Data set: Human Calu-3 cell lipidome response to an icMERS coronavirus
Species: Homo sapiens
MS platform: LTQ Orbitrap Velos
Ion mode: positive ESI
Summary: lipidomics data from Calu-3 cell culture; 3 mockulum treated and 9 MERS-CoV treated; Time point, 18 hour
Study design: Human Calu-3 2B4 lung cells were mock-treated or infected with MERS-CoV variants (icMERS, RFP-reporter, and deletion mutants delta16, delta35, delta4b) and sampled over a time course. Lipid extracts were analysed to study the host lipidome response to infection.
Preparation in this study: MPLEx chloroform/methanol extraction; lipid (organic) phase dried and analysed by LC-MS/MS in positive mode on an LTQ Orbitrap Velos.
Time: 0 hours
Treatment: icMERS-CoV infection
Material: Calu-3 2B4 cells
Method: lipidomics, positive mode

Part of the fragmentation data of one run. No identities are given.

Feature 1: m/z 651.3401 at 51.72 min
> 50 %: 295.2921,322.0532,634.3924
15–50 %: 633.5839
≤ 15 %: 137.1423,151.1015,153.0617,155.0403,157.0372,159.1076,165.0804,171.1860,181.1499,183.1041,185.0849,193.1972,195.1905,197.0821,199.1210,201.1634,211.2250,223.1865,267.1941,277.2794,341.3799,367.3099,371.2229,591.6307,595.5150,632.2643

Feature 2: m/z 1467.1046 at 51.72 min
> 50 %: 184.0733
15–50 %: 185.0770
≤ 15 %: 98.9840,104.1069,124.9999,186.0777,198.0890

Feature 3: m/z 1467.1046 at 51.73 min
> 50 %: 733.6674,734.6059
15–50 %: 732.6877,735.5725
≤ 15 %: 746.6315,747.6387,748.6195,749.6147,818.6986,819.7045,915.7164,916.6721,917.6603,918.6423,1407.1443,1408.0741

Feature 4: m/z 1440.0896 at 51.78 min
> 50 %: 706.6857,707.6525,732.6810,733.6488
15–50 %: 708.6635,734.6311,747.6792
≤ 15 %: 720.6960,721.6902,722.6504,746.6768,748.6777,792.7859,818.7450,889.7140,890.7283,891.6927,915.7273,916.7482,917.7385,1380.0344,1381.2031

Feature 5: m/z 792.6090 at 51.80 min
> 50 %: 184.0732
15–50 %: 609.4846
≤ 15 %: 124.9994,146.9819,185.0772,186.0778,401.2672,587.5034,651.5268,694.4679,733.4771

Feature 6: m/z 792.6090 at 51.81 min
> 50 %: 733.6422,734.6708
15–50 %: 651.7251
≤ 15 %: 184.0253,185.0830,385.4247,392.3021,401.4164,593.7510,605.6985,606.7328,607.7075,609.6276,623.7106,647.5597,650.6888,694.5898,732.6633,754.7326,755.7783,774.7541

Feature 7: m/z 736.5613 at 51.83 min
> 50 %: 184.0734
15–50 %: 185.0771,186.0779
≤ 15 %: 124.9998,187.0813,188.0822

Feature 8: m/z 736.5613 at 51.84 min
> 50 %: 184.0165,185.0342,185.9894
15–50 %: 187.0085
≤ 15 %: 188.0615,500.4491,677.1022,677.7155,693.4366,718.7809

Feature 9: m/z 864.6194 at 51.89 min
> 50 %: 540.5543,653.6452,679.6300,806.6577
≤ 15 %: 283.2462,284.3336,367.3931,520.6298,522.5548,541.3052,552.3317,609.5135,627.7189,651.7651,665.6338,677.5635,695.5494,701.3891,702.6000,723.5992,733.6689,741.8508,763.7227,782.7819,788.7356,804.8141,805.7164,807.3282,829.0376,846.8187,847.7767

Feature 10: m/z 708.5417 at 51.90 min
> 50 %: 184.0734
15–50 %: 185.0771
≤ 15 %: 124.9996,186.0780,708.5444

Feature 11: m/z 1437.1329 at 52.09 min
> 50 %: 705.7277,732.6420,915.7010
≤ 15 %: 687.7723,703.8157,704.9201,706.6641,719.7235,733.6116,746.6744,835.7390,856.6379,888.7849,915.0817,916.6816,1378.1635

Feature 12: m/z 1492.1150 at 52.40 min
> 50 %: 732.6726,733.6913,758.7004,759.6890,760.6798
15–50 %: 734.6847,773.7180
≤ 15 %: 746.6747,747.7041,748.7059,772.7572,774.6904,818.8776,844.8623,915.7590,916.7576,917.8054,941.7498,942.7638,943.7789,1432.1003,1433.1450

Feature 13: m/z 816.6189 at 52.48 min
> 50 %: 631.6530
15–50 %: 630.6714,758.6793
≤ 15 %: 184.0072,605.7601,617.6971,629.6713,633.5585,675.6583,718.5523,757.5696,798.7447,799.7456

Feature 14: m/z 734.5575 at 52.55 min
> 50 %: 184.0309
15–50 %: 185.0233
≤ 15 %: 186.0208

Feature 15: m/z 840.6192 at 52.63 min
> 50 %: 655.6802
15–50 %: 782.7100
≤ 15 %: 629.6361,641.6805,653.6711,654.8378,742.6580,781.8020,822.7192,823.8145

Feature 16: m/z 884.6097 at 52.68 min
> 50 %: 824.6065
15–50 %: 476.4454,504.5168,599.7767,602.4336,630.4180,825.4767,866.8260
≤ 15 %: 184.2299,310.2018,477.3258,478.5138,526.3875,552.5156,580.4506,600.5547,603.6489,608.1111,609.7127,623.6776,625.5461,628.5956,632.5150,685.5337,690.8506,699.7051,703.4384,782.7554,786.7338,812.6877,826.8644,828.6659,840.5352,850.7379,867.6984,872.3858

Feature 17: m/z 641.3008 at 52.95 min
> 50 %: 267.1899,624.1714
15–50 %: 339.9640
≤ 15 %: 137.0590,151.1412,249.1693,355.3218,622.8638

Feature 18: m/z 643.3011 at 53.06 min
> 50 %: 626.1810
15–50 %: 267.2209,268.2342,269.2331,341.9825
≤ 15 %: 137.0161,163.0224,249.1479,266.1386,285.3468,303.1878,339.9571,341.1270,359.3758,624.5710

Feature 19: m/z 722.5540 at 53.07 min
> 50 %: 184.0167,364.2841
15–50 %: 184.9799,359.2556,362.2514,597.5614,598.5632,704.6202
≤ 15 %: 185.9796,266.2650,361.3248,365.1379,581.6158

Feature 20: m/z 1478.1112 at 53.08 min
> 50 %: 720.6779,721.6644,758.7159,759.6791
15–50 %: 773.6995
≤ 15 %: 734.6683,735.6598,746.6991,772.6813,805.7800,806.8057,844.7852,903.7726,904.7264,941.7440,942.7596,1420.1454

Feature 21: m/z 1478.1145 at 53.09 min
> 50 %: 720.6122,758.6067
≤ 15 %: 734.6113,759.4926,772.6288,805.7494,843.6888,903.6138,941.6880,1419.0282

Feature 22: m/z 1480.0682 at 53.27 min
> 50 %: 720.6494,721.6570,722.6296,759.6420,760.6835
15–50 %: 723.7202,758.6748,761.6484,774.6529
≤ 15 %: 690.7128,734.7595,735.6776,736.7744,737.6036,747.6499,762.4889,763.2396,772.6055,773.6306,775.6726,790.6428,831.8651,845.8638,846.6652,882.6239,903.5916,904.6594,905.7162,906.8018,941.7008,942.7655,943.9856,944.7728,1115.5773,1421.3875,1422.1575

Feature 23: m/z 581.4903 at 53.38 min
> 50 %: 279.2386
15–50 %: 267.1497,563.4551
≤ 15 %: 129.0363,130.9329,132.9778,135.0663,149.0040,157.1051,159.0368,168.9798,170.9838,173.0336,183.0419,185.0586,187.1075,197.0571,199.0739,201.0923,211.1353,225.1516,239.2001,261.2156,265.2546,277.2618,281.2465,283.1515,285.2867,419.2696,423.4936,469.4759,489.5215,507.5121,523.5129,545.6094,564.5092

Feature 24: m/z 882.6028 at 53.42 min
> 50 %: 822.6277
15–50 %: 308.1658,502.4305,504.5172,626.4633,823.7104,864.7426
≤ 15 %: 184.0947,361.2637,464.4756,478.4313,480.5854,541.6037,578.4965,600.2693,602.5961,603.5303,625.5435,627.4405,628.4938,662.5960,683.7281,697.7207,699.6826,701.6625,781.7675,784.7929,785.6375,795.6615,796.6461,805.4382,824.8173,846.8818,848.3956,848.9963,865.8235

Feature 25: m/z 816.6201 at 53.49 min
> 50 %: 184.0732
15–50 %: 605.5508
≤ 15 %: 95.0852,97.1014,109.1013,114.0543,124.9998,146.9816,223.2817,265.2537,279.2474,329.8207,341.3034,362.7118,611.5361,631.5612,633.5085,654.2657,718.4872,757.5098,773.4370

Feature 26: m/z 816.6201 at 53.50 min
> 50 %: 605.6597,631.6865
15–50 %: 718.5963,757.6338,758.7089
≤ 15 %: 184.0154,534.4537,603.6254,617.5906,629.6572,630.6790,633.5322,675.4130,676.1962,756.6443,759.7136,773.7067,798.7640,799.7679

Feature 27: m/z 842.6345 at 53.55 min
> 50 %: 657.7099
15–50 %: 184.0356,656.7664,784.7436
≤ 15 %: 629.6562,631.7343,643.7170,655.6966,659.7191,744.7571,782.7184,783.6893,824.8291

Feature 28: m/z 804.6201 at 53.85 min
> 50 %: 605.6768
15–50 %: 746.6880
≤ 15 %: 184.1237,621.6741,649.6234,744.6766,745.6190

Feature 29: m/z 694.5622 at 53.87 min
> 50 %: 184.0734
15–50 %: 185.0771
≤ 15 %: 124.9999,186.0778

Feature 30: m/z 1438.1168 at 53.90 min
> 50 %: 692.6149,746.5966
15–50 %: 760.6136
≤ 15 %: 690.6215,691.7402,693.6559,706.6262,747.6024,748.6561,761.5356,777.6571,831.7206,870.6781,875.6824,929.6414,930.7753,1378.5394,1379.1934

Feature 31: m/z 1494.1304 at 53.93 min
> 50 %: 184.0733
≤ 15 %: 98.9840,104.1069,124.9998,185.0770,186.0776,198.0889

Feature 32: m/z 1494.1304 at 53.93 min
> 50 %: 746.6851,747.6849,748.6700
15–50 %: 761.7206
≤ 15 %: 760.6895,762.7374,871.7784,929.7936,930.7368,931.8247,1434.2710,1435.2417

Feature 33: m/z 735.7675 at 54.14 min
> 50 %: 368.3889,369.3918
15–50 %: 184.0734,387.2893
≤ 15 %: 91.0539,93.0697,95.0854,105.0700,107.0857,109.1010,119.0856,121.1010,131.0853,133.1017,145.1010,185.0775,186.0772,203.1805,252.2688,278.2853,350.2462,361.2737,376.2626

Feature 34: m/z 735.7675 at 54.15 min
> 50 %: 369.4113
15–50 %: 350.2841
≤ 15 %: 361.2667,376.2834,387.3223,718.5934

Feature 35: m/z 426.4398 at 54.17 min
> 50 %: 408.5032
15–50 %: 259.2982
≤ 15 %: 80.9669,117.1098,130.0446,171.0904,179.1808,199.0781,213.1889,226.2161,254.3162,267.0742,268.2891,272.3300,289.3166,295.0099,297.2808,313.3540,324.7977,345.2852,352.4205,357.1577,365.4353,367.3608,368.7576,370.4393,371.4099,390.4064,410.4135

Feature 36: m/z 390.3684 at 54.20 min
> 50 %: 390.3709
15–50 %: 292.2998
≤ 15 %: 95.0855,109.1012,192.0613,330.9637

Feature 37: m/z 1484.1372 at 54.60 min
> 50 %: 718.6837,766.6692
≤ 15 %: 526.4443,692.6504,716.6832,717.9410,719.3535,731.7942,732.6956,767.6708,768.6439,780.6726,781.5848,792.6859,803.7330,901.6143,949.6962,1425.1394

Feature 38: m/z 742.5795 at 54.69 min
> 50 %: 601.5725
15–50 %: 184.0025,682.5604
≤ 15 %: 476.3403,502.4583,602.2815,681.6345,683.5543

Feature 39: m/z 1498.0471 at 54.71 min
> 50 %: 732.6656,766.6733
15–50 %: 731.6830,749.6357,767.7681,780.7036,949.8217,950.8036
≤ 15 %: 364.3701,385.3638,681.6057,704.7798,705.7244,706.7375,714.7036,716.8368,718.7692,730.6205,745.8229,746.7690,748.8141,750.7073,756.7818,761.7667,781.7791,782.8490,792.7604,793.7703,794.7488,892.7035,915.7856,963.7288,971.8341,972.9353,1112.3114,1439.1410

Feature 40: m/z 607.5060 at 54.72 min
> 50 %: 279.2616
15–50 %: 551.3994
≤ 15 %: 135.0247,148.9962,159.0419,161.1265,169.0191,171.0857,175.1544,183.0532,185.0785,195.0401,199.1179,201.1601,211.0585,219.2232,225.1702,227.1739,239.1731,247.2684,261.2536,265.2743,266.2645,267.1946,268.2761,277.2549,281.3514,291.2222,293.2642,309.2137,311.2622,329.3337,495.4226,532.6525,571.6384,589.6166
